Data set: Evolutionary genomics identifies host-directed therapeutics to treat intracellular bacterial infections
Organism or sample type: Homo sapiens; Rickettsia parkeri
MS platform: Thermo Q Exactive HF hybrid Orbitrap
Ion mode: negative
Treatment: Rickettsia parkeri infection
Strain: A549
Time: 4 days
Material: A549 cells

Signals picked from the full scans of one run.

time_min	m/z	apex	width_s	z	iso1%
9.09	350.256	4.8e5	7	2	24
9.09	316.104	2.5e5	23	-	-
9.09	1025.829	2.4e5	6	1	62
9.09	359.153	2.3e5	13	-	-
9.09	720.616	2.2e5	6	-	-
9.09	724.989	2.0e5	8	-	-
9.10	301.795	7.9e5	4	-	-
9.10	349.992	7.8e5	7	2	40
9.10	1399.761	6.3e5	7	1	78
9.10	350.005	5.5e5	7	2	40
9.10	1439.997	3.4e5	6	-	-
9.10	893.683	2.5e5	12	-	-
9.10	759.619	2.0e5	11	1	46
9.11	301.789	9.7e5	2	-	-
9.11	737.632	5.5e5	5	1	55
9.11	1503.944	3.9e5	11	-	-
9.11	595.542	2.5e5	11	-	-
9.11	1437.908	2.4e5	6	-	-
9.11	672.417	1.8e5	10	-	-
9.12	358.151	9.2e5	39	-	-
9.12	777.594	4.9e5	48	-	-
9.12	723.616	4.6e5	6	1	56
9.12	831.661	2.3e5	3	-	-
9.12	763.578	2.1e5	10	-	-
9.12	1400.224	2.0e5	3	-	-
9.12	1485.945	1.9e5	10	-	-
9.13	751.638	2.1e5	5	-	-
9.13	691.552	1.8e5	13	-	-
9.14	882.697	2.1e5	6	-	-
9.14	1484.943	2.7e5	10	-	-
9.14	878.667	2.4e5	17	1	52
9.14	508.376	1.9e5	10	-	-
9.15	746.632	7.9e5	6	1	47
9.15	891.680	5.4e5	12	-	-
9.15	883.700	2.4e5	2	-	-
9.16	763.647	1.6e6	6	1	55
9.16	749.631	1.5e6	5	1	45
9.16	778.596	3.2e5	32	-	-
9.16	772.647	2.1e5	6	-	-
9.17	775.647	4.5e5	4	1	55
9.17	705.566	2.5e5	68	-	-
9.17	789.663	4.5e5	5	1	57
9.17	1426.777	2.8e5	5	-	-
9.18	1476.998	1.1e6	10	-	-
9.18	298.130	6.4e5	26	-	-
9.18	356.496	4.3e5	7	2	40
9.18	356.746	3.6e5	7	-	-
9.19	720.689	1.1e6	5	1	49
9.19	703.674	3.4e5	6	1	48
9.19	356.510	3.0e5	7	2	46
9.19	1427.192	2.8e5	3	-	-
9.19	356.760	2.6e5	8	-	-
9.19	1510.958	2.5e5	7	1	102
9.19	1464.936	2.0e5	6	1	71
9.20	706.673	9.3e5	6	1	45
9.20	1529.963	4.2e5	6	1	85
9.20	938.686	2.2e5	6	1	66
9.22	942.755	3.4e5	9	1	62
9.22	1463.930	3.0e5	7	-	-
9.22	1361.950	2.1e5	8	1	79
9.23	1475.991	1.3e6	12	-	-
9.23	928.740	3.3e5	6	1	56
9.23	851.476	2.5e5	5	1	41
9.23	1457.011	1.9e5	5	-	-
9.23	634.651	1.8e5	4	-	-
9.23	397.226	1.8e5	8	-	-
9.24	670.629	6.1e5	4	1	53
9.24	816.678	2.0e5	6	-	-
9.24	1532.946	1.9e5	8	-	-
9.25	725.495	6.5e5	6	2	94
9.25	850.472	5.1e5	5	-	-
9.25	836.457	4.4e5	5	1	41
9.25	676.661	3.9e5	6	-	-
9.25	266.151	1.8e5	9	-	-
9.26	301.787	5.3e5	4	-	-
9.26	853.447	1.7e6	5	1	44
9.26	1409.947	3.3e5	8	1	95
9.26	950.434	1.8e5	4	1	88
9.27	1555.980	2.0e5	8	1	109
9.27	760.694	1.7e5	6	-	-
9.28	712.639	1.3e6	5	1	50
9.28	719.668	8.9e5	5	-	-
9.29	944.770	2.9e5	9	-	-
9.29	836.648	3.2e5	4	1	70
9.30	1435.963	1.6e6	7	1	107
9.30	706.488	4.0e5	7	2	103
9.30	1517.964	2.7e5	8	-	-
9.30	1465.001	2.3e5	8	-	-
9.30	930.754	1.9e5	8	1	55
9.31	1502.008	3.7e5	9	-	-
9.33	1503.013	2.9e5	12	-	-
9.33	863.693	2.9e5	5	1	67
9.33	1518.967	2.2e5	7	-	-
9.34	781.570	4.8e5	8	1	45
9.34	1499.991	4.6e5	7	1	94
9.34	675.390	3.2e5	9	1	49
9.35	507.515	9.1e5	6	1	41
9.35	509.352	2.2e5	9	-	-
9.35	918.755	2.1e5	7	1	76
9.35	804.467	1.1e6	5	1	45
9.35	822.615	1.0e6	8	1	59
9.35	367.244	6.0e5	12	1	22
9.35	598.517	2.2e5	9	-	-
9.35	626.548	2.1e5	8	-	-
9.35	894.654	2.0e5	8	1	76
9.36	780.568	8.4e5	8	-	-
9.36	1461.977	6.6e5	6	1	83
9.36	633.344	2.3e5	9	1	45
9.37	840.686	6.0e5	6	1	56
9.37	561.304	1.9e5	7	-	-
9.37	586.328	1.9e5	9	-	-
9.37	559.348	1.8e5	5	1	33
9.37	394.263	8.4e5	10	1	25
9.37	508.350	6.0e5	9	-	-
9.37	1443.007	4.9e5	7	1	28
9.37	1359.970	1.8e5	5	1	74
9.40	1397.945	5.7e5	5	1	93
9.40	1349.949	1.8e5	7	1	80
9.40	1467.022	4.4e5	8	-	-
9.40	1505.954	2.6e5	4	1	93
9.40	1508.941	1.8e5	4	1	86
9.40	1486.958	1.8e5	5	-	-
9.41	1504.027	3.3e5	8	1	94
9.43	1531.978	4.7e5	11	-	-
9.43	1487.967	2.0e5	5	1	45
9.43	1466.020	5.3e5	5	-	-
9.44	700.487	9.0e5	5	2	67
9.44	1468.021	2.6e5	5	-	-
9.44	919.712	2.2e5	11	-	-
9.44	350.496	2.1e5	7	2	47
9.46	344.135	5.7e5	16	-	-
9.46	1512.973	3.2e5	12	-	-
9.46	508.376	1.8e5	8	-	-
9.47	415.307	1.1e6	451	-	-
9.47	1465.946	3.2e5	6	1	92
9.48	356.999	6.7e5	8	2	41
9.48	357.250	6.3e5	8	-	-
9.48	694.673	5.2e5	5	-	-
9.48	1427.788	4.9e5	8	1	93
9.48	1428.205	4.9e5	8	1	100
9.48	357.014	4.7e5	8	2	47
9.48	831.658	2.2e5	5	-	-
9.49	301.791	9.6e5	4	-	-
9.49	1513.976	3.1e5	10	1	49
9.49	708.689	7.0e5	5	1	54
9.49	357.264	4.7e5	7	2	25
9.49	1429.167	3.1e5	8	-	-
9.49	691.673	2.0e5	5	-	-
9.49	1428.265	1.9e5	3	-	-
9.50	695.676	3.1e5	5	-	-
9.50	920.715	1.8e5	9	-	-
9.51	450.315	6.0e5	15	-	-
9.51	1532.983	5.1e5	11	1	46
9.53	960.764	3.2e5	6	1	64
9.53	1491.962	2.0e5	6	1	98
9.54	726.504	7.6e5	7	2	118
9.54	946.750	2.6e5	6	1	75
9.54	363.503	1.9e5	7	2	50
9.55	972.765	1.9e5	7	-	-
9.56	301.788	6.1e5	2	-	-
9.56	986.781	2.9e5	6	1	72
9.56	1027.844	2.7e5	5	1	66
9.56	1534.962	2.1e5	14	1	70
9.56	1560.979	1.8e5	8	-	-
9.57	1557.996	3.0e5	7	1	92
9.58	1538.988	2.1e5	7	-	-
9.59	1389.979	2.8e5	7	1	85
9.59	1419.007	2.6e5	8	-	-
9.61	301.789	4.7e5	4	-	-
9.61	1437.977	2.9e5	8	1	99
9.61	1539.991	1.7e5	7	-	-
9.61	1415.997	1.5e6	8	1	86
9.62	781.571	3.1e5	10	1	43
9.62	720.504	2.2e5	8	-	-
9.62	598.517	2.1e5	13	1	38
9.62	676.393	1.8e5	16	-	-
9.63	822.615	1.1e6	12	1	60
9.63	1502.010	7.7e5	7	1	83
9.63	509.352	2.2e5	13	-	-
9.64	626.548	2.1e5	13	-	-
9.64	561.304	2.0e5	13	1	40
9.64	765.663	5.0e5	12	-	-
9.65	780.568	5.0e5	12	-	-
9.65	752.650	2.5e5	11	-	-
9.65	894.653	2.3e5	10	1	68
9.66	768.637	3.2e5	9	1	55
9.66	721.005	2.5e5	5	-	-
9.66	767.634	2.4e5	6	-	-
9.66	1545.996	2.1e5	7	1	78
9.66	739.511	1.8e5	7	-	-
9.66	936.700	1.8e5	9	-	-
9.66	1463.994	1.1e6	8	1	85
9.66	791.679	9.5e5	6	1	57
9.66	777.663	8.3e5	6	1	57
9.66	774.663	4.6e5	6	1	56
9.67	633.344	2.4e5	36	-	-
9.68	794.653	4.5e5	5	1	54
9.69	508.350	6.0e5	13	-	-
9.70	1469.033	5.6e5	7	-	-
9.70	824.618	3.0e5	13	-	-
9.70	1506.044	2.0e5	8	-	-
9.70	675.391	3.4e5	28	-	-
9.70	559.348	2.1e5	10	-	-
9.71	472.240	2.8e5	8	-	-
9.72	1468.030	6.4e5	7	-	-
9.72	1389.004	2.5e5	6	-	-
9.72	748.647	1.9e5	12	-	-
9.72	1470.036	2.6e5	7	-	-
9.72	586.328	2.3e5	13	-	-
9.73	1489.998	2.0e5	9	1	81
9.75	751.647	4.5e5	11	-	-
9.75	1388.002	2.7e5	7	-	-
9.75	1507.976	2.5e5	6	1	91
9.75	766.666	3.1e5	11	-	-
9.75	1510.957	2.2e5	6	1	75
9.76	722.704	6.5e5	5	1	55
9.77	862.686	8.1e5	5	1	59
9.77	708.689	5.1e5	5	1	52
9.77	701.495	2.5e5	6	2	88
9.77	1533.994	2.5e5	6	-	-
9.78	1451.994	1.7e6	8	1	90
9.79	864.488	2.6e5	5	1	61
9.79	878.504	2.4e5	5	1	54
9.79	1535.000	1.9e5	8	-	-
9.79	1536.971	1.9e5	11	-	-
9.80	714.503	3.5e5	6	2	77
9.81	1460.040	9.7e5	7	-	-
9.81	881.478	3.7e5	5	1	53
9.82	301.793	5.9e5	4	-	-
9.82	1541.004	3.6e5	8	1	79
9.82	1493.975	2.9e5	7	1	94
9.82	364.007	2.3e5	7	2	38
9.83	727.511	7.3e5	7	2	127
9.83	1561.016	4.4e5	8	-	-
9.83	1461.044	2.4e5	7	1	28
9.83	364.258	1.9e5	7	-	-
9.83	715.507	1.9e5	6	-	-
9.85	1560.011	5.0e5	8	-	-
9.86	1562.989	2.6e5	10	-	-
9.87	1562.015	2.6e5	9	-	-
9.87	832.498	3.7e5	5	1	38
9.88	1563.990	2.3e5	10	-	-
9.89	1482.041	1.2e6	7	1	80
9.89	795.597	2.4e5	38	1	71
9.89	1504.024	2.3e5	8	1	118
9.91	1418.012	2.2e5	8	1	85
9.91	1446.035	1.8e5	9	1	39
9.95	1444.028	4.2e5	9	1	85
9.95	535.546	3.7e5	5	1	41
9.98	1470.044	5.4e5	7	1	81
10.07	806.628	2.3e5	32	1	44
10.08	759.618	2.1e5	47	-	-
10.10	805.625	3.6e5	52	-	-
10.10	821.644	3.0e5	38	-	-
10.10	1454.010	2.3e5	7	1	92
10.13	1458.043	7.1e5	7	1	80
10.13	1432.028	6.5e5	7	1	92
10.13	1480.024	2.4e5	7	1	77
10.15	1460.050	3.0e5	6	1	44
10.16	1484.059	4.0e5	7	1	101
10.16	964.727	2.1e5	9	-	-
10.18	767.679	2.2e5	5	1	64
10.20	793.695	5.5e5	5	1	50
10.22	779.679	4.6e5	6	1	56
10.22	796.668	1.8e5	6	1	52
10.22	776.679	2.9e5	5	1	56
10.26	862.789	1.8e5	5	1	53
10.32	350.126	1.9e5	29	-	-
10.32	968.671	1.8e5	40	-	-
10.41	890.711	1.8e5	9	-	-
10.43	862.789	2.3e5	5	1	50
10.43	493.364	2.0e5	3	-	-
10.46	1109.922	2.5e5	6	1	87
10.46	1095.906	2.1e5	6	1	70
10.46	916.725	2.0e5	16	-	-
10.48	835.618	1.8e5	34	-	-
10.50	563.578	2.1e5	6	1	47
10.52	939.724	2.4e5	7	1	94
10.54	966.743	5.5e5	6	1	67
10.54	992.758	4.7e5	7	1	59
10.54	965.739	2.8e5	7	-	-
10.59	410.162	2.7e5	40	-	-
10.64	447.271	1.7e5	31	-	-
10.67	396.146	3.0e5	30	-	-
10.67	243.953	2.3e5	45	-	-
10.69	849.633	3.5e5	43	-	-
10.69	472.240	3.9e5	52	1	31
10.69	942.742	3.0e5	8	-	-
10.70	968.758	4.0e5	11	1	60
10.70	941.739	2.0e5	7	-	-
10.72	850.636	2.6e5	40	-	-
10.72	943.743	2.2e5	5	-	-
10.73	865.708	1.9e5	6	1	73
10.74	405.268	2.2e5	13	-	-
10.74	262.976	2.3e5	14	-	-
10.74	349.236	2.1e5	9	-	-
10.75	967.754	2.3e5	11	-	-
10.76	523.001	2.2e5	12	-	-
10.77	284.990	2.1e5	13	-	-
10.77	1020.788	2.1e5	9	-	-
10.77	378.154	1.5e6	17	-	-
10.77	445.260	4.1e5	22	1	32
10.77	305.023	3.6e5	17	-	-
10.77	421.299	2.1e5	10	-	-
10.77	448.997	1.9e5	13	-	-
10.78	337.236	9.0e5	23	-	-
10.78	892.728	3.6e5	8	1	72
10.78	901.753	2.0e5	6	1	67
10.79	268.117	2.2e5	11	-	-
10.80	993.769	1.8e5	8	-	-
10.80	399.190	2.6e5	10	1	25
10.81	994.773	3.6e5	18	1	68
10.81	891.725	3.1e5	8	-	-
10.81	338.240	2.0e5	13	-	-
10.81	1123.938	1.8e5	6	1	91
10.82	1137.952	2.8e5	6	1	66
10.83	301.792	2.1e5	3	-	-
10.84	918.743	4.9e5	10	1	56
10.85	1097.922	1.7e5	6	1	82
10.86	1111.937	2.3e5	6	1	73
10.87	917.741	2.3e5	8	-	-
10.87	493.359	2.4e5	46	-	-
10.87	445.222	1.8e5	62	-	-
10.89	877.665	5.3e5	72	-	-
10.90	944.758	3.8e5	15	1	76
10.97	223.984	3.4e5	20	-	-
11.01	970.774	3.8e5	13	1	79
11.03	893.683	4.4e5	69	-	-
11.03	996.789	2.9e5	12	-	-
11.03	410.162	2.2e5	16	1	33
11.03	243.953	2.0e5	15	-	-
11.04	891.680	1.1e6	69	-	-
11.04	508.350	3.0e5	15	1	31
11.06	879.667	2.2e5	71	-	-
11.07	831.658	2.6e5	57	-	-
11.08	396.146	2.9e5	16	-	-
11.08	952.763	2.7e5	6	-	-
11.08	997.791	2.0e5	15	-	-
11.09	1022.805	2.5e5	7	1	77
11.11	892.683	8.3e5	69	-	-
11.11	379.157	4.7e5	96	-	-
11.13	301.795	2.0e5	11	-	-
11.13	894.685	1.8e5	27	-	-
11.14	399.190	2.7e5	9	-	-
11.14	903.768	2.3e5	6	-	-
11.15	331.267	6.9e5	120	-	-
11.15	407.284	2.6e5	8	-	-
11.16	236.105	7.8e5	11	1	12
11.16	440.998	4.4e5	10	-	-
11.16	387.027	3.4e5	10	-	-
11.16	232.924	2.7e5	12	-	-
11.16	234.976	2.6e5	12	-	-
11.16	284.991	2.2e5	9	-	-
11.16	310.203	9.9e5	8	1	23
11.16	893.739	2.9e5	7	-	-
11.17	221.154	6.4e5	9	-	-
11.17	920.759	6.0e5	7	1	66
11.17	242.176	4.1e5	8	1	20
11.17	262.021	3.1e5	11	-	-
11.17	379.280	2.9e5	10	-	-
11.17	409.245	2.5e5	7	-	-
11.17	268.117	2.2e5	9	-	-
11.17	434.981	1.8e5	9	-	-
11.17	625.451	1.8e5	9	1	54
11.17	478.227	1.8e5	4	-	-
11.18	358.995	1.2e6	11	-	-
11.18	373.011	1.1e6	10	1	8
11.18	291.008	9.7e5	9	1	10
11.18	365.267	8.5e5	43	-	-
11.18	276.992	7.9e5	9	1	9
11.18	244.065	6.7e5	9	1	13
11.18	375.179	5.9e5	12	1	28
11.18	305.023	4.1e5	9	-	-
11.18	469.266	2.9e5	7	-	-
11.18	262.976	2.7e5	10	-	-
11.18	523.001	2.4e5	9	-	-
11.18	239.129	2.3e5	9	-	-
11.18	250.145	2.0e5	17	-	-
11.18	323.220	5.1e5	11	-	-
11.18	226.090	4.8e5	8	-	-
11.18	361.164	3.7e5	10	-	-
11.18	426.982	3.6e5	11	-	-
11.18	363.252	3.5e5	16	1	30
11.18	929.784	3.2e5	6	1	80
11.18	894.742	2.3e5	7	1	74
11.18	230.049	2.0e5	6	-	-
11.19	344.979	6.9e5	10	-	-
11.19	919.756	4.6e5	7	-	-
11.19	421.299	3.9e5	7	-	-
11.19	301.789	2.3e5	12	-	-
11.20	351.252	5.1e5	12	-	-
11.20	947.776	4.5e5	9	1	50
11.20	587.508	2.7e5	13	1	45
11.20	508.985	2.0e5	12	-	-
11.20	615.540	2.9e5	12	-	-
11.20	266.213	1.8e5	7	-	-
11.21	455.014	3.0e5	12	-	-
11.21	374.273	2.5e5	13	-	-
11.21	340.211	2.3e5	11	-	-
11.21	349.236	2.1e5	10	-	-
